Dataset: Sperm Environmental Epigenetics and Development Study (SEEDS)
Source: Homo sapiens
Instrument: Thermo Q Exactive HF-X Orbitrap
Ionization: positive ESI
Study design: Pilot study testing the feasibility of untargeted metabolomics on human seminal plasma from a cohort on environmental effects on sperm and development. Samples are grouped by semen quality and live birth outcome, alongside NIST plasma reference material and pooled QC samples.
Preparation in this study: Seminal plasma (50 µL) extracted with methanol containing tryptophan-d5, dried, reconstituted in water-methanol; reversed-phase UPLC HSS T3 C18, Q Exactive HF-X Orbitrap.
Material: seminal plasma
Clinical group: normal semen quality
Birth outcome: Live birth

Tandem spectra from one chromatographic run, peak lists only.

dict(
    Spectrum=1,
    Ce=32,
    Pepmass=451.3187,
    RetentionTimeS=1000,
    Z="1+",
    peak_list=[(71.0494, 2), (80.9476, 2), (98.9843, 8), (148.9743, 3), (164.9846, 4), (166.9385, 3), (166.9849, 7), (182.9488, 2), (183.9532, 3), (184.9502, 100), (185.9491, 10), (199.0370, 23), (202.9601, 2), (341.3056, 11), (395.2135, 6)]
)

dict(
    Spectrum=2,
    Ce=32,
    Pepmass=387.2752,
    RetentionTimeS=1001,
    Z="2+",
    peak_list=[(57.0701, 100), (67.0544, 26), (69.0700, 20), (71.0857, 98), (81.0699, 53), (83.0856, 32), (85.1012, 61), (95.0856, 79), (97.1013, 42), (109.1013, 45), (111.1170, 18), (123.1169, 23), (166.9849, 30), (173.0113, 17), (208.9955, 31), (241.0219, 60), (254.1452, 27), (267.2686, 20), (341.3048, 68), (342.2000, 23), (415.2341, 40), (416.2334, 19), (432.2487, 17), (433.2462, 97), (434.2451, 54), (489.2719, 38), (490.2721, 20), (507.2825, 23)]
)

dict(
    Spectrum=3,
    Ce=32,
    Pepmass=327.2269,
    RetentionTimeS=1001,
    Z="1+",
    peak_list=[(57.0696, 3), (80.9471, 10), (81.0687, 2), (82.9438, 3), (83.0851, 3), (89.0594, 3), (95.0843, 3), (97.1013, 3), (98.9843, 74), (105.0336, 29), (109.0999, 3), (133.0848, 4), (135.1145, 2), (137.0235, 100), (174.9926, 16), (215.0702, 83), (249.1475, 9), (298.9548, 3)]
)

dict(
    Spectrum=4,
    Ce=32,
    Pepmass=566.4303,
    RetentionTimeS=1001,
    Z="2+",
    peak_list=[(81.0699, 23), (83.0855, 15), (85.1012, 25), (95.0856, 41), (97.1013, 24), (109.1013, 26), (111.1169, 12), (123.1169, 15), (241.0217, 22), (254.1449, 23), (267.2681, 32), (339.1980, 15), (341.3041, 100), (342.1981, 17), (342.3076, 20), (357.2092, 15), (360.2071, 11), (387.2751, 46), (387.7762, 19), (415.2354, 28), (416.2341, 19), (431.2456, 15), (433.2459, 45), (434.2450, 26), (489.2724, 19), (490.2714, 11), (507.2829, 28), (508.2828, 12)]
)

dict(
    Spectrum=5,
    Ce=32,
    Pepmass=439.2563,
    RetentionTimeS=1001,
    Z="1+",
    peak_list=[(80.9480, 100), (381.2959, 2)]
)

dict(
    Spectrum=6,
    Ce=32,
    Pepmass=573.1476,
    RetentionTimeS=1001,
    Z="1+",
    peak_list=[(56.9921, 12), (264.2693, 19), (573.1401, 100)]
)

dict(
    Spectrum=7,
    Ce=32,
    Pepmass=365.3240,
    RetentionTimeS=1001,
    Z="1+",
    peak_list=[(63.0420, 1), (81.0523, 2), (99.0629, 8), (218.8659, 1), (291.2874, 2), (336.9333, 1), (347.3130, 1), (365.3236, 100)]
)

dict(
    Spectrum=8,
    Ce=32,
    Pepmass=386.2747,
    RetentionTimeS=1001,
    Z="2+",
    peak_list=[(57.0702, 53), (67.0544, 15), (69.0701, 12), (71.0857, 46), (81.0700, 26), (83.0857, 16), (85.1013, 32), (95.0856, 47), (97.1013, 19), (109.1012, 25), (111.1168, 9), (123.1171, 14), (146.9743, 18), (164.9848, 51), (221.0102, 15), (238.0246, 10), (239.0210, 21), (337.1830, 15), (338.1995, 19), (339.1984, 40), (341.3049, 36), (356.2118, 14), (357.2094, 50), (413.2362, 23), (430.2482, 20), (431.2463, 100), (432.2482, 17), (487.2724, 21)]
)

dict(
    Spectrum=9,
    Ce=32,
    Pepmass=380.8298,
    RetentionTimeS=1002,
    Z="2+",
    peak_list=[(95.3171, 88), (95.3309, 100), (113.9571, 65), (211.6857, 62)]
)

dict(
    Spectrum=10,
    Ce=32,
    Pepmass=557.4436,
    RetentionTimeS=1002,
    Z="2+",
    peak_list=[(112.0282, 10), (131.0018, 7), (223.0491, 6), (245.1586, 19), (245.6615, 3), (323.2262, 12), (341.2306, 8), (378.2893, 100), (378.7905, 33), (415.2722, 5)]
)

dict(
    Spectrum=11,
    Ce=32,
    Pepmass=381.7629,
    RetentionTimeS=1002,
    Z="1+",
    peak_list=[(127.0678, 80), (289.0773, 100)]
)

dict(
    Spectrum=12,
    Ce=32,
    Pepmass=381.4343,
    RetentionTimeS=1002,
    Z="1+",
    peak_list=[(201.8932, 97), (226.1592, 100)]
)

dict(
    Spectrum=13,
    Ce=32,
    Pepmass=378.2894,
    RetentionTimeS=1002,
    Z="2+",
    peak_list=[(57.0702, 13), (69.0698, 2), (71.0856, 11), (81.0698, 4), (83.0853, 2), (85.1014, 7), (95.0857, 7), (97.1018, 3), (109.1016, 3), (111.1158, 2), (112.0283, 28), (123.1162, 2), (131.0017, 19), (149.0121, 9), (208.1393, 2), (223.0495, 15), (245.1586, 42), (245.6609, 7), (323.2253, 21), (324.2319, 3), (341.2328, 24), (341.3066, 2), (342.2342, 3), (343.3134, 7), (350.1596, 6), (359.2441, 2), (378.2872, 100), (415.2747, 10)]
)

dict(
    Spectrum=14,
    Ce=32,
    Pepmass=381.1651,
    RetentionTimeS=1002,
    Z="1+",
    peak_list=[(302.7794, 100)]
)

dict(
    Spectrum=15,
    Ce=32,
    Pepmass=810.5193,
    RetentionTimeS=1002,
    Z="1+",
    peak_list=[(57.0704, 3), (71.0854, 2), (95.0861, 3), (148.9760, 2), (149.9725, 3), (164.9855, 3), (166.9854, 8), (167.9828, 12), (182.9510, 7), (183.9525, 4), (184.9503, 100), (185.9492, 94), (203.9593, 3), (329.2441, 2), (341.3056, 25), (342.1971, 7), (342.3068, 5), (360.2073, 10), (378.2232, 3), (415.2345, 5), (416.2347, 17), (433.2529, 6), (434.2454, 9), (451.2147, 14), (452.2109, 20), (682.5003, 6), (700.4980, 3), (756.5245, 4)]
)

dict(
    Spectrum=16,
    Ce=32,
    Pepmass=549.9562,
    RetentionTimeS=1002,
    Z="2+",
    peak_list=[(81.0697, 5), (83.0853, 3), (85.1011, 6), (95.0854, 8), (97.1010, 6), (104.0393, 9), (109.1012, 5), (123.1178, 3), (133.0350, 4), (159.0509, 4), (207.0716, 18), (237.1704, 25), (237.6718, 9), (238.1713, 2), (267.2694, 3), (325.2592, 3), (341.3045, 11), (343.2698, 5), (361.2805, 5), (364.2933, 3), (370.3004, 100), (370.8023, 47), (371.3005, 22), (399.2956, 59), (400.2988, 17), (401.3004, 6), (455.3205, 3), (473.3270, 3)]
)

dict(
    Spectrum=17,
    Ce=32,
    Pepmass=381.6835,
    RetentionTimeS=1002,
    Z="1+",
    peak_list=[(381.0692, 1), (381.2975, 100), (381.4703, 1)]
)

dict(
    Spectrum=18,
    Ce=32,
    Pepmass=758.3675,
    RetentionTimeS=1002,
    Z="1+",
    peak_list=[(73.0469, 15), (184.0737, 100), (202.8696, 16), (203.8813, 15), (273.7946, 22), (276.9447, 15), (291.8069, 22), (292.8116, 16), (299.0620, 33), (302.7838, 20), (303.8044, 16), (307.8005, 24), (341.3033, 24), (342.1948, 36), (343.1997, 44), (360.2040, 52), (361.2078, 55), (378.2173, 16), (405.8729, 21), (416.2339, 45), (417.2322, 63), (435.2388, 20), (435.9228, 21), (437.9186, 19), (439.9123, 42), (596.8922, 17), (598.8865, 69), (599.8864, 16)]
)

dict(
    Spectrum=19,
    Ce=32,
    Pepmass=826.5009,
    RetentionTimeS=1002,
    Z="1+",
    peak_list=[(62.9820, 2), (88.9976, 17), (162.9071, 8), (184.0747, 5), (249.9509, 3), (302.7928, 4), (327.2267, 2), (329.2429, 88), (341.3068, 3), (429.1716, 6), (430.1845, 2), (432.1880, 17), (445.1657, 3), (446.1715, 13), (456.1948, 5), (461.1945, 2), (467.2502, 3), (472.1836, 5), (476.2183, 6), (753.4705, 8), (826.4998, 100)]
)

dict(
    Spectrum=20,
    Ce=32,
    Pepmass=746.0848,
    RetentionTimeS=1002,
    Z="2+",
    peak_list=[(109.1015, 9), (111.1170, 7), (123.1174, 14), (208.9993, 6), (233.0306, 7), (241.0210, 10), (254.1446, 23), (267.2681, 33), (339.1989, 6), (341.2114, 12), (341.3048, 100), (342.1980, 21), (342.3038, 11), (387.2749, 99), (387.7762, 46), (388.2789, 27), (415.2387, 27), (416.2348, 16), (417.2296, 9), (433.2484, 39), (434.2433, 19), (435.2451, 9), (489.2752, 19), (490.2823, 6), (507.2856, 27), (508.2772, 11), (681.5107, 7), (774.5276, 9)]
)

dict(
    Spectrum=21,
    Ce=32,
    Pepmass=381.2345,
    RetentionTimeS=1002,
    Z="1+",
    peak_list=[(381.0696, 1), (381.2976, 100)]
)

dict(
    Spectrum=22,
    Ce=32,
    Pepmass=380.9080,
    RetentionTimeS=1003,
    peak_list=[(166.1021, 100)]
)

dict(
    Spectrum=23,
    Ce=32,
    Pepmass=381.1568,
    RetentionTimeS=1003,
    peak_list=[(238.1514, 95), (276.5832, 100)]
)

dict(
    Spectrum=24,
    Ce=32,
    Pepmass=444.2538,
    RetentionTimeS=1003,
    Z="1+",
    peak_list=[(55.9349, 50), (71.9297, 25), (72.9372, 42), (80.9478, 13), (89.9400, 16), (90.9482, 28), (102.9478, 15), (105.9356, 11), (107.9498, 10), (113.9775, 16), (115.9557, 16), (128.9640, 20), (129.9716, 20), (133.9662, 15), (147.9564, 17), (151.9787, 12), (165.9686, 26), (177.9675, 45), (195.9787, 12), (323.2280, 16), (324.2279, 69), (336.1778, 10), (338.2018, 16), (341.2372, 23), (342.2397, 100), (356.2133, 13), (398.2691, 24), (412.2544, 10)]
)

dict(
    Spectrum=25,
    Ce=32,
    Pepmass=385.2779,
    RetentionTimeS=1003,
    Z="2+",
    peak_list=[(57.0703, 48), (71.0859, 32), (80.9479, 63), (81.0702, 31), (82.9450, 21), (83.0857, 21), (85.1012, 39), (95.0855, 45), (97.1015, 18), (109.1019, 31), (123.1171, 20), (162.9900, 21), (163.0613, 32), (163.9876, 24), (181.0723, 50), (238.0256, 33), (252.6467, 33), (266.9813, 22), (273.0256, 20), (338.2008, 55), (341.3067, 32), (355.2153, 22), (356.2103, 45), (357.2047, 22), (412.2419, 23), (429.2538, 44), (430.2532, 100), (486.2747, 22)]
)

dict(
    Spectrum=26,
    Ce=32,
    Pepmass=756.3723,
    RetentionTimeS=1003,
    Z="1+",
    peak_list=[(323.2200, 37), (341.2249, 38), (341.3105, 33), (342.1971, 78), (360.2047, 80), (378.2207, 54), (386.2186, 36), (416.2339, 100), (434.2450, 45)]
)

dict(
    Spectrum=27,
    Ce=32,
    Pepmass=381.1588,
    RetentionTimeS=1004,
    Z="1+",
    peak_list=[(381.2977, 100)]
)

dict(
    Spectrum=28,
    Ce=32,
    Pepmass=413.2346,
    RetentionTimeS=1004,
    peak_list=[(70.9577, 4), (80.9477, 6), (81.0694, 4), (82.9447, 6), (91.0543, 7), (97.8990, 3), (100.1122, 4), (115.1085, 4), (146.9739, 53), (164.9845, 6), (171.0058, 13), (189.0163, 18), (219.1140, 4), (301.1406, 77), (335.1650, 16), (337.1812, 25), (339.1983, 54), (355.1888, 8), (357.2093, 100), (371.2231, 11), (375.2197, 16), (381.2980, 6)]
)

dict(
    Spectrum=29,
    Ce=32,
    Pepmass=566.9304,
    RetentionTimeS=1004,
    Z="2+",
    peak_list=[(80.5995, 7), (80.9481, 16), (82.9451, 7), (95.0867, 9), (97.1012, 6), (109.1035, 5), (139.7321, 5), (213.9403, 27), (214.9391, 18), (215.9565, 37), (216.9549, 86), (228.9413, 8), (238.8789, 7), (254.1446, 7), (269.9683, 10), (271.9828, 100), (272.9818, 58), (341.3058, 7), (376.6008, 6), (377.2339, 8)]
)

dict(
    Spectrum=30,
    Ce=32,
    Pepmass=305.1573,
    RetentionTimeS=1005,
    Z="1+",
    peak_list=[(51.9403, 4), (67.9351, 6), (68.9427, 1), (84.9372, 2), (102.9478, 1), (184.8625, 2), (201.8657, 9), (202.8733, 20), (203.8798, 6), (204.8816, 1), (216.8909, 3), (217.8602, 2), (218.8683, 23), (219.8753, 8), (220.8839, 32), (220.9346, 1), (221.8840, 3), (230.8677, 3), (232.8836, 2), (234.8995, 5), (236.8790, 1), (242.9056, 4), (259.8446, 1), (272.9519, 2), (276.8507, 1), (277.8509, 2), (290.9613, 8), (305.1581, 100)]
)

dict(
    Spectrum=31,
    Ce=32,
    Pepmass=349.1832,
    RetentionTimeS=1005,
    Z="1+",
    peak_list=[(80.9476, 2), (139.0154, 3), (200.8801, 1), (204.1074, 1), (216.8747, 2), (218.8920, 2), (272.9817, 9), (302.9461, 3), (320.9537, 3), (349.1831, 100)]
)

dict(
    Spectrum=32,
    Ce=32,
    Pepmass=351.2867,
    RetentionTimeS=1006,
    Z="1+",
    peak_list=[(51.9406, 6), (67.9353, 11), (80.9478, 18), (84.9379, 9), (102.9484, 5), (139.0168, 5), (184.8647, 7), (201.8664, 12), (202.8730, 69), (203.8780, 14), (216.8901, 11), (218.8682, 73), (219.8744, 15), (220.8844, 70), (221.8867, 9), (230.8686, 8), (234.9017, 12), (258.8643, 15), (272.9831, 9), (274.9793, 19), (286.9337, 9), (304.9423, 71), (305.9462, 7), (322.9556, 100), (323.9492, 14), (336.9675, 7), (340.9604, 11), (351.2918, 15)]
)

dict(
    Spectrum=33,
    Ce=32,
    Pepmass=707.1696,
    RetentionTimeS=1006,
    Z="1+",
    peak_list=[(184.0721, 4), (707.1770, 100)]
)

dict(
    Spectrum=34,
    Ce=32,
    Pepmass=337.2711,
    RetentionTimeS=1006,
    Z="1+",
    peak_list=[(51.9400, 7), (67.9350, 14), (80.9477, 13), (82.9438, 8), (184.8614, 8), (189.0041, 9), (190.8727, 11), (201.8663, 15), (202.8735, 49), (203.8779, 13), (208.8839, 11), (216.8908, 9), (218.8673, 79), (219.8725, 19), (220.8845, 57), (230.8681, 11), (234.8994, 7), (242.9030, 15), (258.8624, 13), (272.9521, 13), (276.8695, 7), (290.9647, 48), (302.9493, 7), (308.9019, 15), (308.9776, 42), (322.9093, 9), (335.1654, 9), (337.2687, 100)]
)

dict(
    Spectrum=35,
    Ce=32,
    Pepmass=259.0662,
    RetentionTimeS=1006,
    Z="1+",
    peak_list=[(67.9345, 4), (80.9479, 9), (82.9448, 8), (84.9372, 2), (102.9468, 3), (129.0184, 2), (147.1174, 2), (167.0196, 11), (170.1176, 5), (183.0133, 6), (185.0294, 31), (197.0293, 16), (201.0228, 7), (201.8661, 4), (203.1092, 2), (213.0271, 5), (215.0399, 99), (215.0870, 3), (218.8680, 10), (219.8746, 11), (220.8826, 3), (227.0446, 11), (231.0350, 5), (245.0508, 100)]
)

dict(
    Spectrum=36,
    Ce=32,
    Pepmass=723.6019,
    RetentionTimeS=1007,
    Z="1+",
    peak_list=[(79.1702, 77), (81.2437, 86), (85.7088, 76), (347.1953, 80), (520.5159, 100)]
)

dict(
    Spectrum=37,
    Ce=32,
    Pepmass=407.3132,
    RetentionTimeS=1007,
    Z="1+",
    peak_list=[(80.9479, 5), (82.9456, 2), (302.8007, 3), (372.0485, 2), (407.3146, 100)]
)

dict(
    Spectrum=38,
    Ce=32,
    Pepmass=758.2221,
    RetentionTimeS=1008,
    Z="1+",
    peak_list=[(55.9346, 10), (73.0468, 44), (80.9471, 11), (91.0573, 19), (149.0455, 26), (167.0542, 30), (184.0743, 32), (221.0856, 10), (225.0426, 28), (239.0947, 26), (281.0527, 22), (283.0283, 11), (285.0107, 13), (291.8038, 14), (299.0618, 100), (302.8044, 11), (307.8033, 9), (344.9712, 10), (355.0711, 16), (359.0279, 43), (377.8831, 10), (405.8750, 11), (415.0373, 18), (429.0884, 19), (439.9172, 27), (453.9312, 9), (503.1063, 13), (598.8845, 21)]
)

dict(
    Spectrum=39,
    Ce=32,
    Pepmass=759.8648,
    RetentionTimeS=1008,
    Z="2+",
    peak_list=[(149.0447, 11), (167.0549, 10), (184.0738, 41), (225.0431, 8), (239.0950, 10), (281.0533, 9), (291.8064, 6), (299.0617, 46), (300.0638, 22), (301.0610, 8), (359.0278, 13), (360.0277, 12), (397.9048, 7), (405.8737, 12), (435.9228, 8), (437.9254, 7), (439.9168, 36), (440.9159, 8), (453.9231, 10), (504.1054, 8), (584.8992, 11), (596.8977, 18), (598.8908, 100), (599.8928, 29), (600.8972, 10), (612.8866, 7), (757.8662, 23), (920.8454, 12)]
)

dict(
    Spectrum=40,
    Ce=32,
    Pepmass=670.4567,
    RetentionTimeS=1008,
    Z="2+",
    peak_list=[(95.0853, 4), (109.1013, 3), (135.1172, 3), (147.1178, 6), (149.1326, 4), (161.1336, 7), (167.8762, 4), (167.9127, 3), (175.1483, 3), (303.2295, 100), (369.3513, 9), (670.4539, 65), (1317.9299, 6), (1318.9185, 3)]
)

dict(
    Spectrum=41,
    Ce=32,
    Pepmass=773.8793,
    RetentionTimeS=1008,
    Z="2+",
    peak_list=[(184.0727, 13), (291.8041, 9), (302.7967, 9), (397.9107, 10), (405.8738, 13), (435.9225, 10), (437.9232, 13), (439.9164, 47), (440.9147, 9), (453.9315, 11), (582.8876, 10), (584.9015, 22), (594.9028, 10), (596.8933, 18), (598.8912, 100), (599.8893, 20), (600.8864, 9), (612.8873, 21), (613.8967, 8), (633.5810, 57), (743.8779, 16), (755.8613, 9), (757.8730, 40), (758.8705, 19), (771.8651, 13), (916.8331, 24), (917.8411, 16), (1075.8102, 12)]
)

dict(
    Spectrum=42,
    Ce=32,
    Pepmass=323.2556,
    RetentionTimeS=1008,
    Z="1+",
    peak_list=[(55.9347, 6), (72.9372, 31), (80.9480, 6), (84.9382, 21), (102.9483, 11), (118.9428, 6), (143.9509, 5), (144.9955, 8), (188.8583, 6), (190.8734, 44), (191.8791, 14), (206.8683, 23), (207.8732, 11), (208.8834, 100), (209.8882, 13), (218.8654, 15), (220.8844, 15), (222.8986, 8), (224.8792, 17), (225.8834, 6), (226.8944, 10), (234.8627, 8), (236.8779, 10), (248.8754, 10), (252.8736, 10), (290.9226, 15), (308.9351, 74), (309.9371, 9)]
)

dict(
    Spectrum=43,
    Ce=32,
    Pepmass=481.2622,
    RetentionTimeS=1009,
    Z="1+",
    peak_list=[(80.9473, 12), (100.1218, 3), (113.0316, 3), (303.8056, 3), (481.2578, 100)]
)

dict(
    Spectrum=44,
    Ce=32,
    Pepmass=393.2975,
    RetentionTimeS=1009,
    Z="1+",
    peak_list=[(80.9479, 12), (149.0640, 3), (393.3023, 100)]
)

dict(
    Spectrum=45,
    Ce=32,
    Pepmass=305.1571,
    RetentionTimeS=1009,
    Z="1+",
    peak_list=[(51.9403, 5), (67.9351, 7), (68.9428, 1), (83.9298, 1), (84.9379, 2), (102.9483, 2), (184.8630, 2), (185.8684, 1), (201.8662, 8), (202.8735, 21), (203.8797, 7), (216.8905, 3), (217.8605, 3), (218.8680, 26), (219.8747, 7), (220.8838, 33), (221.8850, 3), (230.8680, 2), (232.8836, 1), (234.8988, 5), (236.8762, 1), (242.9039, 5), (248.8756, 1), (272.9523, 1), (276.8557, 2), (277.8523, 3), (290.9626, 9), (305.1582, 100)]
)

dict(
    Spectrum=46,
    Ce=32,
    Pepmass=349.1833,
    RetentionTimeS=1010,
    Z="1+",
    peak_list=[(68.0501, 1), (80.9475, 2), (82.9449, 1), (139.0152, 2), (200.8780, 2), (216.8743, 2), (218.8885, 1), (219.0915, 1), (272.9828, 11), (302.9464, 3), (320.9524, 3), (349.1827, 100)]
)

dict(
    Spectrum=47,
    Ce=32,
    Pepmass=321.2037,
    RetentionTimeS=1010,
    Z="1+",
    peak_list=[(80.9477, 12), (82.9429, 5), (91.0293, 5), (144.9944, 7), (163.0053, 6), (175.0065, 9), (188.8781, 13), (189.8830, 5), (202.8737, 5), (203.8680, 8), (204.8743, 23), (206.8889, 28), (218.8856, 10), (220.8664, 9), (221.8818, 7), (222.8819, 21), (288.9316, 8), (289.0011, 8), (289.1805, 12), (302.7731, 8), (306.9412, 23), (307.9442, 6), (321.2061, 100)]
)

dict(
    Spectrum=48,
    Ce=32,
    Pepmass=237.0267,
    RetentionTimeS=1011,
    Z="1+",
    peak_list=[(71.0487, 10), (73.0469, 15), (80.9468, 3), (82.9444, 9), (85.0646, 4), (91.0562, 5), (106.9434, 19), (107.0519, 9), (108.9595, 38), (116.9841, 3), (122.9749, 6), (126.9683, 6), (146.9943, 4), (148.9731, 5), (150.9887, 5), (158.9934, 6), (160.9766, 4), (161.0101, 8), (177.0054, 6), (189.0071, 5), (191.0197, 10), (205.0059, 4), (207.0299, 7), (207.0676, 18), (209.0296, 7), (222.9532, 6), (223.0638, 100), (225.0798, 4)]
)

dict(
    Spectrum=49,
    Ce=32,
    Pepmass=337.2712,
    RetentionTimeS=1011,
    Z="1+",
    peak_list=[(67.9348, 16), (80.9478, 19), (109.1005, 7), (170.9963, 8), (184.8621, 7), (200.8580, 7), (201.8650, 14), (202.8738, 74), (203.8786, 12), (208.8839, 18), (216.8874, 18), (218.8673, 100), (219.8719, 24), (220.8840, 72), (221.8850, 7), (230.8654, 14), (234.8988, 19), (242.9046, 18), (258.8633, 15), (272.9488, 13), (276.8733, 9), (290.9615, 70), (308.9029, 17), (308.9778, 66), (320.3037, 9), (320.9575, 7), (322.9144, 13), (335.1537, 9)]
)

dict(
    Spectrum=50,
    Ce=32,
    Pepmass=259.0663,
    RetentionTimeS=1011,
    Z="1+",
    peak_list=[(51.9402, 2), (67.9350, 3), (80.9481, 7), (82.9448, 7), (105.0711, 2), (167.0187, 12), (170.1185, 5), (183.0155, 7), (185.0294, 32), (197.0298, 14), (201.0266, 7), (201.8659, 4), (213.0268, 4), (215.0401, 100), (215.0873, 4), (218.8679, 12), (219.8777, 12), (220.8857, 3), (227.0502, 10), (231.0351, 6), (245.0504, 100)]
)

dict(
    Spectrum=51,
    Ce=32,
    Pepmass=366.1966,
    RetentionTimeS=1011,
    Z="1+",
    peak_list=[(80.9481, 71), (138.0349, 13), (138.0551, 81), (155.9602, 20), (157.8456, 15), (168.0650, 28), (190.0046, 22), (203.8736, 22), (219.8677, 51), (221.8826, 16), (319.9194, 18), (337.9331, 100)]
)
